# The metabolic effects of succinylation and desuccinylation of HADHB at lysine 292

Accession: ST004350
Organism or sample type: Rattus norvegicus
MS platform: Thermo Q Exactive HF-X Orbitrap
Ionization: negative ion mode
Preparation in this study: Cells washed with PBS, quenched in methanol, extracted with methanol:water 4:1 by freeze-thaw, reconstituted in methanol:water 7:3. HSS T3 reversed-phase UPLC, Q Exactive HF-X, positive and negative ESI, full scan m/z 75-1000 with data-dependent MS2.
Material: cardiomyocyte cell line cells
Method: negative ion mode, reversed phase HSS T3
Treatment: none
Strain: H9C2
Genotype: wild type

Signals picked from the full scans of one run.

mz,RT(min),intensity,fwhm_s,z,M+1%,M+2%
188.074,2.87,1.1e6,6,-,-,-
106.040,2.88,2.9e6,3,-,-,-
172.990,2.88,1.3e6,10,-,-,-
86.024,2.88,8.9e5,15,-,-,-
189.076,2.88,6.2e5,19,-,-,-
127.050,2.88,5.8e5,10,-,-,-
390.102,2.88,5.4e5,6,-,-,-
78.961,2.88,5.3e5,12,-,-,-
192.958,2.88,4.9e5,5,-,-,-
119.016,2.89,2.0e6,10,-,-,-
388.107,2.89,1.4e6,5,-,-,-
308.140,2.89,1.2e6,5,-,-,-
459.210,2.89,1.1e6,7,-,-,-
332.124,2.89,1.0e6,7,-,-,-
374.111,2.89,9.1e5,5,-,-,-
188.037,2.89,7.3e5,11,-,-,-
97.040,2.89,6.9e5,26,-,-,-
181.049,2.89,6.4e5,10,-,-,-
136.917,2.89,5.3e5,26,-,-,-
239.088,2.89,5.1e5,10,-,-,-
134.060,2.91,2.8e6,8,-,-,-
450.105,2.91,8.5e5,5,-,-,-
464.227,2.91,7.2e5,5,-,-,-
119.946,2.92,8.7e5,52,-,-,-
238.006,2.92,6.2e5,12,-,-,-
234.868,2.92,5.0e5,11,-,-,-
154.935,2.92,4.7e5,18,-,-,-
260.053,2.93,2.3e6,7,-,-,-
236.009,2.93,2.1e6,7,-,-,-
298.009,2.93,1.4e6,7,-,-,-
214.027,2.93,1.2e6,7,-,-,-
276.027,2.93,1.1e6,6,-,-,-
163.076,2.93,5.8e5,16,-,-,-
304.109,2.93,5.6e5,8,-,-,-
217.071,2.93,5.4e5,11,-,-,-
390.563,2.93,4.8e5,15,-,-,-
277.032,2.93,4.6e5,7,-,-,-
151.039,2.94,1.3e6,14,-,-,-
107.049,2.94,5.5e5,10,-,-,-
123.044,2.94,5.1e5,11,-,-,-
